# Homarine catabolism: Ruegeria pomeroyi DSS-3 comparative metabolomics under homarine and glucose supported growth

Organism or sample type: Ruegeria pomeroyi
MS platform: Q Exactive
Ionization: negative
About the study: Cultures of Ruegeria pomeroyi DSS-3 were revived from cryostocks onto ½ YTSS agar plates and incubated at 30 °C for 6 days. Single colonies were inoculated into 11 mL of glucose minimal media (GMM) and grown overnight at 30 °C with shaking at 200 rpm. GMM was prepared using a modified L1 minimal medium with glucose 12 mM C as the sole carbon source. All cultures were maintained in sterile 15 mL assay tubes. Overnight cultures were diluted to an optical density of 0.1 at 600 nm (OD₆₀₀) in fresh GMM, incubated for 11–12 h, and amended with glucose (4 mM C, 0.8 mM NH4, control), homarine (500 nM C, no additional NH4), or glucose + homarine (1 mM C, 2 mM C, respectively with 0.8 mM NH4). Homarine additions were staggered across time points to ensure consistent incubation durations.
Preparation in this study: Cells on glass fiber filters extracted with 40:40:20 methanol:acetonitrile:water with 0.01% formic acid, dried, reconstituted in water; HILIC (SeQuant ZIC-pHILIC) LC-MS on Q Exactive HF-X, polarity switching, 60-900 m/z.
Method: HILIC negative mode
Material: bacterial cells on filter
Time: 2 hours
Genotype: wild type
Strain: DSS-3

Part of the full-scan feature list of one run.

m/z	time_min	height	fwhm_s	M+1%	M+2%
191.0932	16.13	4.4e4	15	-	-
119.0603	16.13	3.5e4	6	-	-
234.9321	16.15	3.9e4	49	-	-
293.1760	16.16	1.0e5	210	-	-
150.0299	16.18	6.5e4	33	-	-
61.0042	16.18	5.3e4	26	-	-
228.0886	16.18	4.1e4	18	-	-
200.0938	16.18	3.5e4	11	-	-
158.9432	16.21	4.4e4	15	-	-
61.0272	16.21	3.8e4	8	-	-
224.9156	16.21	3.8e4	11	-	-
148.9611	16.23	3.4e4	6	-	-
310.9023	16.23	3.3e4	28	-	-
165.0185	16.26	1.2e5	11	-	-
209.0087	16.27	2.7e5	10	-	-
139.9745	16.29	3.9e4	8	-	-
61.0166	16.31	1.0e5	10	-	-
225.0890	16.31	5.8e4	38	-	-
61.0368	16.34	4.0e4	9	-	-
98.9653	16.35	5.1e4	10	-	-
121.0433	16.35	3.4e4	24	-	-
122.9664	16.37	1.1e5	150	-	-
74.9925	16.39	1.2e5	125	-	-
61.0166	16.40	1.4e5	6	-	-
204.0885	16.40	3.4e4	10	-	-
80.9156	16.42	4.0e4	15	-	-
221.1543	16.43	3.5e4	12	-	-
185.0824	16.45	4.1e4	63	-	-
61.0266	16.45	3.3e4	7	-	-
66.0085	16.47	3.0e5	4	-	-
98.9547	16.47	2.3e5	3	-	-
99.9246	16.47	1.4e5	5	-	-
156.9955	16.47	5.8e4	7	-	-
152.9167	16.47	3.6e4	24	-	-
72.9918	16.53	3.8e4	20	-	-
148.0507	16.55	3.2e5	6	9	-
118.0399	16.55	2.2e5	5	-	-
149.0459	16.55	1.2e5	13	-	-
146.0350	16.55	8.5e4	4	-	-
69.0081	16.55	7.0e4	38	-	-
76.9868	16.55	6.5e4	11	-	-
135.0665	16.55	6.1e4	10	-	-
135.0302	16.55	5.6e4	22	-	-
216.0886	16.55	5.6e4	9	-	-
98.0348	16.55	5.3e4	21	-	-
193.0724	16.55	4.5e4	11	-	-
174.0665	16.55	4.5e4	7	-	-
126.0297	16.55	4.5e4	30	-	-
158.0464	16.55	4.4e4	5	-	-
161.0824	16.55	4.4e4	28	-	-
151.0615	16.55	4.2e4	10	-	-
178.0614	16.55	4.2e4	5	-	-
154.0613	16.55	4.1e4	19	-	-
203.0934	16.55	3.8e4	20	-	-
176.0821	16.55	3.6e4	7	-	-
164.0820	16.56	4.9e4	20	-	-
146.0450	16.56	4.1e4	18	-	-
110.0236	16.58	4.1e4	36	-	-
100.9844	16.59	1.9e5	121	-	-
61.0167	16.59	1.2e5	13	-	-
204.9127	16.59	6.7e4	75	-	-
198.9537	16.59	3.6e4	7	-	-
228.9316	16.61	8.3e4	74	-	-
80.0105	16.61	6.7e4	134	-	-
244.9056	16.61	5.4e4	44	-	-
61.0260	16.61	5.3e4	22	-	-
61.0270	16.61	4.4e4	7	-	-
61.0039	16.61	4.1e4	7	-	-
284.4137	16.61	3.6e4	15	-	-
855.2543	16.62	6.1e4	14	-	-
148.9609	16.62	3.4e4	12	-	-
96.9684	16.66	3.1e5	172	-	-
61.0011	16.67	2.1e5	6	-	-
112.9360	16.67	8.4e4	5	-	-
122.0349	16.70	2.5e5	5	-	-
93.0082	16.70	1.3e5	5	-	-
90.0085	16.70	1.1e5	4	-	-
216.0886	16.70	7.4e4	10	-	-
120.0192	16.70	5.5e4	61	-	-
89.0132	16.70	5.5e4	18	-	-
228.0886	16.70	4.7e4	9	-	-
119.0603	16.70	4.0e4	9	-	-
184.0621	16.70	3.5e4	16	-	-
174.0665	16.72	3.7e4	10	-	-
235.9533	16.74	5.0e4	51	-	-
427.1237	16.75	3.8e4	8	-	-
84.9895	16.77	4.5e4	71	-	-
78.9657	16.77	3.8e4	17	-	-
66.0085	16.79	1.8e5	13	-	-
123.0188	16.79	8.2e4	8	-	-
191.0569	16.79	4.5e4	14	-	-
179.0567	16.79	4.0e4	17	-	-
200.0937	16.80	4.6e4	19	-	-
258.9212	16.82	4.5e4	20	-	-
116.9584	16.83	4.7e4	76	-	-
72.9918	16.85	4.7e4	8	-	-
85.0394	16.85	4.0e4	12	-	-
178.0614	16.87	5.3e4	16	-	-
224.9060	16.88	3.5e4	28	-	-
205.0726	16.90	4.5e4	6	-	-
336.8986	16.90	4.2e4	27	-	-
174.0778	16.90	3.8e4	5	-	-
151.0615	16.90	3.6e4	7	-	-
162.9592	16.91	1.4e5	195	-	-
652.2108	16.91	7.6e4	12	-	-
96.9762	16.93	1.9e5	12	-	-
140.9646	16.93	5.9e4	61	-	-
192.9099	16.93	3.5e4	19	-	-
61.0366	16.96	4.0e4	12	-	-
222.9145	16.98	9.3e4	109	-	-
216.1349	16.98	5.8e4	27	-	-
155.0583	16.98	5.0e4	141	-	-
221.1544	16.98	3.6e4	18	-	-
246.9298	16.99	4.4e4	39	-	-
148.9610	17.01	3.4e4	5	-	-
214.0800	17.03	9.7e4	39	-	-
146.0450	17.04	3.6e4	33	-	-
61.0168	17.06	1.3e5	4	-	-
235.9533	17.08	4.4e4	37	-	-
183.0670	17.08	3.9e4	40	-	-
94.0034	17.08	3.3e4	11	-	-
180.9574	17.09	6.8e4	77	-	-
61.0034	17.09	6.7e4	20	-	-
262.9074	17.09	5.5e4	29	-	-
76.9868	17.09	4.7e4	16	-	-
184.0621	17.09	4.7e4	27	-	-
228.0887	17.09	4.3e4	13	-	-
61.0163	17.11	9.3e4	22	-	-
61.0359	17.11	9.3e4	16	-	-
61.0057	17.12	5.1e4	27	-	-
205.0726	17.12	4.1e4	15	-	-
112.0392	17.12	3.9e4	11	-	-
135.0665	17.16	4.6e4	22	-	-
162.0777	17.16	3.5e4	13	-	-
151.0503	17.21	4.6e4	14	-	-
148.9608	17.21	3.4e4	9	-	-
100.0028	17.22	4.1e4	51	-	-
152.0344	17.22	3.8e4	46	-	-
146.0544	17.22	3.3e4	18	-	-
226.8185	17.24	4.1e4	43	-	-
115.0057	17.24	3.8e4	34	-	-
72.9918	17.24	3.8e4	33	-	-
191.0933	17.24	3.6e4	21	-	-
193.0725	17.24	3.4e4	16	-	-
96.9762	17.25	1.9e5	171	-	-
89.0133	17.25	4.0e4	20	-	-
161.0459	17.27	9.4e4	11	-	-
154.0613	17.27	5.4e4	12	-	-
110.0236	17.27	5.3e4	16	-	-
160.0620	17.27	5.2e4	39	-	-
210.0781	17.27	5.1e4	43	-	-
191.0569	17.27	4.8e4	37	-	-
76.0027	17.27	4.7e4	8	-	-
179.0567	17.27	4.5e4	17	-	-
158.0463	17.27	3.9e4	15	-	-
156.0558	17.27	3.4e4	22	-	-
228.0888	17.29	3.5e4	6	-	-
178.0614	17.30	5.6e4	22	-	-
174.0666	17.30	5.5e4	31	-	-
196.0622	17.30	4.7e4	6	-	-
137.0458	17.30	4.7e4	20	-	-
78.9656	17.30	4.3e4	52	-	-
225.0889	17.30	3.8e4	22	-	-
151.0616	17.30	3.5e4	14	-	-
98.9547	17.32	8.8e4	5	-	-
99.9246	17.32	4.9e4	13	-	-
228.0696	17.32	3.9e4	20	-	-
100.9844	17.33	1.6e5	63	-	-
214.0809	17.33	9.4e4	12	-	-
201.0775	17.33	5.9e4	27	-	-
129.0546	17.33	4.2e4	89	-	-
320.8959	17.38	3.5e4	18	-	-
61.0165	17.45	1.6e5	12	-	-
61.0269	17.45	4.9e4	35	-	-
115.0025	17.46	3.6e4	39	-	-
61.0168	17.48	2.4e5	8	-	-
135.0302	17.48	4.7e4	33	-	-
246.9298	17.49	4.3e4	13	-	-
61.0040	17.54	4.9e4	22	-	-
214.0802	17.56	1.0e5	90	-	-
204.0886	17.56	4.3e4	7	-	-
174.9461	17.56	3.4e4	10	-	-
213.0877	17.56	3.4e4	8	-	-
166.9565	17.57	8.1e4	16	-	-
154.0613	17.57	3.8e4	17	-	-
61.0008	17.59	2.1e5	30	-	-
118.9504	17.64	3.6e4	6	-	-
61.0268	17.65	4.4e4	9	-	-
61.0167	17.67	8.0e4	8	-	-
158.9337	17.67	3.6e4	17	-	-
154.9465	17.72	2.4e5	40	-	-
179.0568	17.72	3.9e4	10	-	-
61.0049	17.74	4.7e4	24	-	-
61.0271	17.74	4.1e4	7	-	-
228.0887	17.77	4.9e4	19	-	-
147.0302	17.77	3.5e4	8	-	-
61.0257	17.82	4.2e4	28	-	-
228.0696	17.83	3.3e4	13	-	-
61.0174	17.88	9.0e4	28	-	-
158.0463	17.88	3.7e4	8	-	-
